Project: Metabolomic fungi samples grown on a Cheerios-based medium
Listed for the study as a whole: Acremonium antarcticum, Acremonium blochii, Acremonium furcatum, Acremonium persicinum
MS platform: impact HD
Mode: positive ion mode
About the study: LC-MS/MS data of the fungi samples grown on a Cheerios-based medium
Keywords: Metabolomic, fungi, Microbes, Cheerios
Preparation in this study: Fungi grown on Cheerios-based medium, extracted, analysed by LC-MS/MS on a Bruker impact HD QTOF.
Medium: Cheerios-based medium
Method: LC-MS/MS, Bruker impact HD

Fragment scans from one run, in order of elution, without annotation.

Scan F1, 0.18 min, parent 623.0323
over 50%: 623.0319,540.0065 | 10 to 50%: 477.9856,558.0184,393.9690,475.9949,455.9879,415.9759 | up to 10%: 541.0110,413.9781,329.9601,559.0234,457.9884,331.9557,478.9877,333.9444,247.9309,353.9550

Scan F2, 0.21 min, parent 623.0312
over 50%: 623.0342,540.0059 | 10 to 50%: 477.9905,475.9907,455.9870,558.0100,393.9703,415.9710,351.9620 | up to 10%: 413.9890,541.0038,331.9495,395.9635,287.9500,416.9811,290.9261,353.9515,559.0054

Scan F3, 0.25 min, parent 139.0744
over 50%: 79.0204 | 10 to 50%: 63.9977,81.0163,93.0437 | up to 10%: 120.0342,137.0659,95.0061,119.0324,80.0220,121.0319,94.0634

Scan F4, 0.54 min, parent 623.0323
over 50%: 540.0035,623.0284 | 10 to 50%: 477.9871,558.0197,455.9851,393.9705,476.0025,541.0158,415.9786,413.9772 | up to 10%: 351.9608,248.9777,540.9790,331.9490,519.9953,411.9798,559.0189,287.9533

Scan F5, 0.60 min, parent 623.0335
over 50%: 623.0312,540.0030 | 10 to 50%: 477.9913,558.0242,393.9695,475.9934,415.9790,541.0150,413.9686 | up to 10%: 331.9545,289.9355,455.9843,602.0300,371.9700,457.9824,351.9547,186.9633,291.9298

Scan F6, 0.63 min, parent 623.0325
over 50%: 540.0040,623.0296 | 10 to 50%: 558.0193,477.9897,393.9682,475.9865,413.9789,541.0040,415.9753,455.9956,289.9438,267.9404,559.0195 | up to 10%: 351.9564,395.9593,457.9826,478.9846,290.9292

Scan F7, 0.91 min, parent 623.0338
over 50%: 623.0331,540.0044 | 10 to 50%: 558.0165,477.9885,393.9726,415.9735,475.9958,413.9814,331.9523,541.0046 | up to 10%: 455.9834,289.9425,287.9424,395.9622,351.9589,329.9510,559.0197,457.9874

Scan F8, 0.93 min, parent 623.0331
over 50%: 623.0352,540.0048 | 10 to 50%: 558.0177,477.9889,393.9676,455.9836,475.9922 | up to 10%: 289.9414,541.0135,331.9528,415.9746,413.9771,478.9871,602.0327,351.9627,287.9455,395.9642,269.9350

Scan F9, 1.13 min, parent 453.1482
over 50%: 238.0683 | 10 to 50%: 239.0745,237.1073 | up to 10%: 267.1235,313.0201,253.1107,169.0630,195.0598,238.1174,306.0275,276.9911,239.1293

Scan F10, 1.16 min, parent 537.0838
over 50%: 279.0467 | 10 to 50%: 501.0633,443.0161,442.0503,235.0580,475.0760 | up to 10%: 519.0850,279.1179,293.1654,502.0599,441.0581,517.0791,293.1352,444.0601,281.1357,386.8854,399.0280,469.0583

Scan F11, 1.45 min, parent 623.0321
over 50%: 623.0327,540.0045 | 10 to 50%: 477.9905,558.0128,455.9861,393.9711,475.9920,541.0103,331.9543 | up to 10%: 413.9760,289.9400,415.9680,245.9384,311.9400,351.9590,353.9577,290.9240,396.9547

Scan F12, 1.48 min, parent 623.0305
over 50%: 623.0339,540.0032 | 10 to 50%: 558.0145,477.9888,475.9924,393.9678,455.9852,541.0094,413.9827,415.9719 | up to 10%: 331.9529,289.9408,351.9584,395.9619,268.9896,559.0151,493.9958,354.9481

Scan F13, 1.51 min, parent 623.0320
over 50%: 623.0330,540.0071 | 10 to 50%: 477.9890,558.0145,475.9910,393.9720 | up to 10%: 331.9533,455.9854,415.9750,541.0019,351.9566,353.9576,457.9834,354.9432,413.9690,291.9378,476.9997,290.9228

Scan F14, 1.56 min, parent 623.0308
over 50%: 623.0295,540.0057 | 10 to 50%: 477.9860,475.9923,558.0174,393.9711,413.9788,415.9745 | up to 10%: 541.0068,455.9933,351.9612,331.9561,289.9453,395.9674,416.9558,457.9800,269.9427,329.9601

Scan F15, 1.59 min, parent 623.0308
over 50%: 623.0305,540.0065 | 10 to 50%: 477.9913,558.0182,475.9944,413.9715,455.9862,393.9690,331.9523 | up to 10%: 415.9713,351.9616,329.9571,541.0121,478.9938,267.9368,290.9236,457.9893,337.1112

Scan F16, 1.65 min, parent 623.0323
over 50%: 623.0338,540.0065 | 10 to 50%: 558.0146,477.9879,455.9833,475.9985,393.9679,415.9723,413.9679,351.9536,541.0063 | up to 10%: 331.9564,559.0193,289.9408,309.9515,353.9615,287.9464,290.9339

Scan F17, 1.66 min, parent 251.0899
over 50%: 191.0695 | 10 to 50%: 177.0929,192.0732,163.0714 | up to 10%: 193.0820,123.0805,233.0794,195.1015,159.0822,187.0736,205.1460,190.0586,161.0985,133.1010,135.0768,215.0682

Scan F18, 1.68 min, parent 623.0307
over 50%: 623.0299,540.0035 | 10 to 50%: 477.9905,558.0128,475.9949,413.9741,455.9881,393.9749,331.9492,415.9727,541.0083,478.9907 | up to 10%: 457.9814,559.0195,311.9491,351.9576,289.9365,349.9635

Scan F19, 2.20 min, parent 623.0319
over 50%: 623.0287,540.0059 | 10 to 50%: 477.9922,413.9785,393.9672,558.0167,475.9931,331.9548 | up to 10%: 415.9734,455.9929,289.9439,287.9418,541.0031,269.9357,351.9526,602.0245,353.9588,395.9661

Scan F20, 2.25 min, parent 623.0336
over 50%: 623.0306,540.0052 | 10 to 50%: 477.9886,558.0134,413.9782,393.9683,475.9898,455.9930,415.9716 | up to 10%: 541.0098,457.9815,331.9533,559.0186,351.9641,292.9202,337.1007,329.9624,395.9623

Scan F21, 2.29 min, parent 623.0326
over 50%: 623.0349,540.0072 | 10 to 50%: 477.9876,558.0183,415.9716,455.9871,393.9731 | up to 10%: 475.9905,351.9571,391.9732,333.9478,559.0149,289.9426,413.9736,457.9850,541.0123,290.9267,331.9547

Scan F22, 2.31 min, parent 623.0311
over 50%: 540.0068,623.0318 | 10 to 50%: 558.0182,477.9890,475.9938,393.9709,455.9884,413.9745,415.9678 | up to 10%: 541.0115,351.9624,457.9800,269.9326,352.9572,125.9873,331.9511,329.9603,333.9504

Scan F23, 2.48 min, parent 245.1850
over 50%: 228.0630 | 10 to 50%: 200.0692,202.0865,83.0110,109.0631 | up to 10%: 229.0663,95.0863,147.0798,172.0727,198.0503,86.0961,226.0476

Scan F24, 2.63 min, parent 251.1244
over 50%: 207.0642,161.0576 | 10 to 50%: 189.0543,151.0737,137.1054,177.0533,133.0633,206.0574 | up to 10%: 121.0618,208.0723,149.0583,105.0672,151.0382,110.0935,233.0801,123.0807,163.0372,162.0632

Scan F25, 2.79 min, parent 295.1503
over 50%: 177.0533,207.0638 | 10 to 50%: 149.0585,191.0318,135.0425,189.0524 | up to 10%: 178.0567,249.0753,192.0383,208.0685,179.0673,148.0501,205.0490,163.0377,206.0531,190.0565,151.0740,150.0619

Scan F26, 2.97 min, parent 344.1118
over 50%: 227.0690,255.0648,344.1126,326.1020 | 10 to 50%: 283.0594,240.0402,212.0468,199.0744,228.0745,256.0677,327.1077,162.0535 | up to 10%: 140.0682,171.0808,165.0518,182.0787,200.0772,263.0237

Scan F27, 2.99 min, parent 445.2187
over 50%: 136.0605 | 10 to 50%: 198.0754,180.0649 | up to 10%: 274.1424,292.1544,445.2205,232.0935,137.0611,196.0957,239.0846,237.1056,199.0780,248.1269,181.0807,95.0845,249.1305,154.0829,275.1485

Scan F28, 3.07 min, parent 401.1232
over 50%: 323.0906 | 10 to 50%: 383.1125,341.1012,308.0648,324.0934,295.0986 | up to 10%: 342.1022,384.1135,310.0830,297.1109,309.0705,311.0894,331.0580,263.0543,296.1062,267.0984,123.0393,325.1009

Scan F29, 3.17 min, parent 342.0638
over 50%: 263.0237 | 10 to 50%: 278.0474,264.0268,237.0076 | up to 10%: 324.0538,309.0305,146.0253,279.0511,262.0162,265.0208,245.0139,223.0597,193.0486,100.0209,280.0472,195.0266

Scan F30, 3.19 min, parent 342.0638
over 50%: 263.0240 | 10 to 50%: 278.0471,264.0267,237.0083 | up to 10%: 309.0288,265.0196,223.0608,279.0500,324.0535,146.0270,262.0166,245.0126,95.0842,209.9948,193.0462,154.0487,219.9835

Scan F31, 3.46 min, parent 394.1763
over 50%: 251.1158 | 10 to 50%: 236.0945,252.1203 | up to 10%: 279.1164,394.1814,297.1248,237.0951,121.0648,123.0384,151.0337,223.0918,187.1120,220.0975,243.1392,167.0711,207.1039,209.0777,255.1350

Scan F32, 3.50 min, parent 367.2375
over 50%: 367.2382 | 10 to 50%: 238.1463,307.2169,276.1735,264.1739 | up to 10%: 207.1025,261.1497,292.1936,208.1073,236.1412,277.1765,265.1734,195.1021,237.1365,308.2192,239.1530,235.1320,192.0784

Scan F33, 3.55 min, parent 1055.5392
over 50%: 367.1722 | 10 to 50%: 368.1739,364.1720,365.1608 | up to 10%: 292.1516,712.3627,369.1801,709.3224,710.3626,151.0378,389.1517,579.2313,366.1479,708.3434,715.3470,390.1556

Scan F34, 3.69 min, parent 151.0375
over 50%: 151.0377 | 10 to 50%: 68.9974,95.0480 | up to 10%: 123.0428,105.0423,77.0386

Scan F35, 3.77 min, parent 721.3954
over 50%: 361.2010,343.1901 | 10 to 50%: 362.2042,185.1315,344.1935,203.1418 | up to 10%: 325.1794,301.1797,197.1330,215.1428,363.2090,141.0536,315.1947

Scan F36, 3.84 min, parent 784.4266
over 50%: 363.2159 | 10 to 50%: 364.2173,425.2495,423.1998,421.2198,425.2160,385.1969,187.1472 | up to 10%: 345.2079,327.1971,361.1998,365.2237,377.1941,427.2605,205.1608,295.1564,346.2103,422.2185

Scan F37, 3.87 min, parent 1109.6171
over 50%: 385.1989 | 10 to 50%: 383.1814,363.2174,386.2000,384.1859,292.1516 | up to 10%: 615.3361,381.1719,319.0841,748.3382,401.1669,123.0762,181.0814,435.0626,320.1525

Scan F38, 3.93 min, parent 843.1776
over 50%: 151.0379 | 10 to 50%: 152.0406,294.1683 | up to 10%: 181.0831,547.0864,123.0419,137.0562,693.1525,209.0776,341.1516,167.0378,377.1915,223.0921,471.2279,211.0945,578.2367,469.2058,481.2277

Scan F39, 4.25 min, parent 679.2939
over 50%: 351.1415 | 10 to 50%: 352.1436,361.1999,353.1573,151.0376 | up to 10%: 203.1420,362.2026,355.1721,247.0614,513.1138,495.1081,531.1306,139.0721,181.0848,363.2120,343.1917,339.1123,141.0529

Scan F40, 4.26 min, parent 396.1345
over 50%: 339.1126,311.1171,233.0703,249.0655,310.1095 | 10 to 50%: 105.0321,212.1052,340.1160,312.1208,337.0968,148.0749,199.0857,226.1217,234.0730,250.0680,341.1488,107.0475 | up to 10%: 255.1480

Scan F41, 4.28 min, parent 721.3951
over 50%: 361.2009 | 10 to 50%: 203.1419,362.2038 | up to 10%: 185.1308,343.1902,325.1791,141.0535,204.1456,349.2371,173.1315,371.2182,363.2070,215.1406,255.1348,239.1415,331.2232,301.1791,191.1783

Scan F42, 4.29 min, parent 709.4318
over 50%: 361.2008,349.2373,191.1783,331.2261 | 10 to 50%: 362.2045,203.1418,141.0531,350.2405,332.2300,192.1811,383.1779,343.1896 | up to 10%: 151.0386,185.1317,204.1462,325.1784,363.2093,345.2053

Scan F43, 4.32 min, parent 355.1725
over 50%: 355.1732 | 10 to 50%: 209.1526,97.1012,163.1476,123.0807 | up to 10%: 109.0983,95.0820,99.0431,271.0624,309.1676,107.0841,97.0656,329.1022,119.0820,121.0991,325.0752,133.0632,210.1548

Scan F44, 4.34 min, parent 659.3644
over 50%: 269.1742 | 10 to 50%: 315.1800,209.1525,297.1697,270.1777,279.1580 | up to 10%: 183.1734,251.1635,163.1467,233.1528,316.1834,287.1851,235.1683,263.1639,210.1560,298.1730,291.1588,245.1545

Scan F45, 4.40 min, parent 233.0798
over 50%: 187.0742,190.0625,215.0688 | 10 to 50%: 145.0630,191.0681,173.0589,91.0524,172.0483,189.0515,144.0546 | up to 10%: 115.0514,105.0696,116.0616,131.0824,188.0763,141.0710,231.1376,161.0572

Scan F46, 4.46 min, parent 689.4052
over 50%: 345.2052 | 10 to 50%: 346.2090,205.1573 | up to 10%: 217.1572,187.1471,327.1945,355.1700,206.1607,347.2127,356.1765

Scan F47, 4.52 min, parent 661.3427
over 50%: 269.1742 | 10 to 50%: 285.1685,249.1482,267.1586,239.1631,331.1744,270.1768,229.1059 | up to 10%: 201.0740,221.1518,231.1367,155.0676,169.0847,280.2617,193.0836,215.0908,197.0787,167.0683

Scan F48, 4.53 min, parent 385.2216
over 50%: 151.0376 | 10 to 50%: 189.0913,209.1863,152.0417 | up to 10%: 215.0706,217.0869,265.1783,121.0633,121.0999,235.0922,97.0628,255.1934,131.0849,190.0616,161.0947,95.0858,99.0438,138.0632

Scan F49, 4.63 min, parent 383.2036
over 50%: 383.2037,293.2080 | 10 to 50%: 321.2039,183.0259,365.1930,337.1977,294.2109 | up to 10%: 351.1776,322.2050,151.0373,338.2026,169.0848,279.1951,215.0667,323.1827,123.0789,366.1952,295.1562

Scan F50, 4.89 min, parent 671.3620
over 50%: 279.1583 | 10 to 50%: 265.1799,233.1537,261.1468,253.1786,123.0403,209.0776,255.1949,243.1404,164.0782,181.0837,197.0780,151.0361,221.1102,325.1655,297.1666,253.1381,253.1015

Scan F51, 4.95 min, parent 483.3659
over 50%: 483.3669 | 10 to 50%: 421.3647,123.0378,465.3536,237.1076,437.3625,295.1514 | up to 10%: 209.0801,137.0567,123.0789,253.1404,109.0979,195.0987,163.1123,223.0933,179.1061,183.0629,422.3676

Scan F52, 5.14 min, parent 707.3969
over 50%: 151.0377 | 10 to 50%: 557.2363,152.0421,189.0544,137.0553,123.0412 | up to 10%: 295.1535,351.1784,561.2424,123.0767,256.1219,379.2099,375.1418,558.2390,197.0781,231.0641,193.0874,211.0953

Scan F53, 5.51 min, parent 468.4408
over 50%: 368.3520,311.2934,468.4406 | 10 to 50%: 369.3557,328.3219,312.2963,102.0901 | up to 10%: 123.1162,85.0625,329.3223,412.3746,123.0398,184.1673,370.3608

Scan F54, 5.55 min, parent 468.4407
over 50%: 368.3522,311.2935,468.4401 | 10 to 50%: 369.3531,102.0902,133.0840,328.3180,181.0832,123.0410,283.1701,123.0781 | up to 10%: 209.0784,183.0653,312.2982,123.1168,177.1117,89.0578,121.0618

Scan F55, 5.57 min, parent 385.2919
over 50%: 385.2921 | 10 to 50%: 339.1966,213.0900,321.1842,257.0812,173.0582,201.0897,229.0845,322.1886,340.2005 | up to 10%: 341.1752,214.0947,239.0689,313.1780,187.0750,200.0809,225.0900,255.1202

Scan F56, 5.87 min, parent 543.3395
over 50%: 543.3417,407.2399 | 10 to 50%: 322.1839,408.2442,396.2574,321.1823 | up to 10%: 123.0400,195.0997,109.1013,237.1090,487.2765,181.0854,209.0808,279.1555,541.3298,267.1269,294.1907,368.2648

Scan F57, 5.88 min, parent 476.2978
over 50%: 476.2986 | 10 to 50%: 474.2832 | up to 10%: 420.2354,418.2189,421.2381,419.2216,305.1725,346.1618,473.3371

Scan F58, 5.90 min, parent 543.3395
over 50%: 407.2411 | 10 to 50%: 543.3405,123.0397,209.0778,237.1076,295.1496,181.0830,267.1179,329.1599,223.0913,195.1003,183.0604,137.0566,221.1188,281.1332,211.0908,408.2443,121.0976

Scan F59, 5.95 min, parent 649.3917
over 50%: 319.2238,321.2393,407.2402,649.3933 | 10 to 50%: 349.1623,647.4139,322.2464,320.2257,408.2432,351.1427,353.1535,137.0550,350.1665,181.0812,179.0658 | up to 10%: 209.0759,195.0992,255.1230

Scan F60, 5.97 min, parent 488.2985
over 50%: 488.2985 | up to 10%: 432.2367,447.2854,123.0416,433.2398,448.2918,209.0740,223.0929,109.0990,237.1101,358.1621,147.0793,139.0732,376.1829,137.0538,353.1936,205.0854,267.1125

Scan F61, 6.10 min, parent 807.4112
over 50%: 263.0543,151.0373 | 10 to 50%: 245.0433,657.3802,264.0574,639.3679 | up to 10%: 658.3825,640.3714,152.0410,246.0476,515.2426,395.3301,659.3860

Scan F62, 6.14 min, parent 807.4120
over 50%: 263.0547,151.0374 | 10 to 50%: 245.0431,657.3798,639.3690,181.0817,223.0936,658.3784,123.0377,264.0580,443.2241,123.0785,237.1088,283.1145,152.0391,805.3991,339.1724,209.0813

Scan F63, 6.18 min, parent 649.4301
over 50%: 321.2397,351.1779,649.4290 | 10 to 50%: 322.2441,352.1814,353.1626 | up to 10%: 123.0402,647.4216,329.1537,255.1209,137.0561,181.0829,319.2218,211.0916,209.0778,369.1859,237.1098,291.1205

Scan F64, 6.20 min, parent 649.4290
over 50%: 351.1780,649.4299,321.2402 | 10 to 50%: 352.1821 | up to 10%: 322.2437,137.0573,329.1582,353.1851,123.0416,369.1871,181.0818,323.1457,353.1608,197.0767,255.1197,319.2232,293.1414,211.0958

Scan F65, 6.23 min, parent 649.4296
over 50%: 351.1769,649.4288,321.2413 | 10 to 50%: 123.0406,352.1801,181.0826,329.1552,345.1759,319.2224,647.4265,137.0580,223.0961,501.3884,193.0841,647.4751,343.1700,195.0949,322.2402

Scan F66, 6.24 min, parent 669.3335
over 50%: 407.2398,360.2144 | 10 to 50%: 375.1897,449.2665,408.2447,361.2186,615.3640,123.0415,181.0839,347.1976,209.0791 | up to 10%: 329.1566,341.1570,450.2672,293.1359,197.0792,179.0668,195.0969

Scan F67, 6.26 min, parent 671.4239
over 50%: 671.4244 | 10 to 50%: 407.2399,360.2140 | up to 10%: 408.2422,361.2176,615.3630,209.0770,123.0397,137.0556,181.0811,197.0778,151.0711,341.1580,223.0936,329.1566,193.0830,179.0669,409.2453

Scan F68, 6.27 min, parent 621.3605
over 50%: 621.3606 | up to 10%: 521.3071,519.2939,522.3118,565.2993,618.3600,540.0071,209.0743,619.3609,123.0399,566.2986,619.4487,181.0826,197.0802,477.9878,195.0976,137.0552,558.0140

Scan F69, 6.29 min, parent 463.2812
over 50%: 463.2817 | 10 to 50%: 355.2238 | up to 10%: 356.2282,461.3583,99.0433,131.0458,123.0411,461.2444,123.0785,461.3203,373.2308,181.0828,139.0737,255.1205,202.0883,406.2298,139.1087,183.0614

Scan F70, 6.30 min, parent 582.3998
over 50%: 232.1319,230.1167,276.1220,322.1272 | 10 to 50%: 304.1165,294.1325,248.1270,204.1373,169.0477,202.1214,277.1250,258.1107,233.1352,278.1374,231.1196,260.1274,323.1325 | up to 10%: 203.1058

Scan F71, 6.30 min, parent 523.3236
over 50%: 523.3239,521.3081 | 10 to 50%: 465.2432 | up to 10%: 467.2630,209.0766,95.0850,468.2670,123.0386,466.2522

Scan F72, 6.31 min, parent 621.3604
over 50%: 621.3590,540.0057 | 10 to 50%: 619.4414,123.0413,558.0148,295.1480,197.0794,323.1452,337.1593,618.3639,293.1390,477.9911,619.3425,235.1293,181.0850,123.0788,209.0783,475.9936

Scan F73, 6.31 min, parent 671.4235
over 50%: 671.4243,407.2395 | 10 to 50%: 360.2142,450.2651,408.2443,123.0407,376.1928,181.0811,237.1099,137.0562,449.2670 | up to 10%: 361.2157,193.0815,197.0777,341.1551,375.1930,443.2044,329.1527

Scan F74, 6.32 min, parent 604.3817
over 50%: 602.3670,604.3818 | up to 10%: 546.3035,548.3184,547.3063
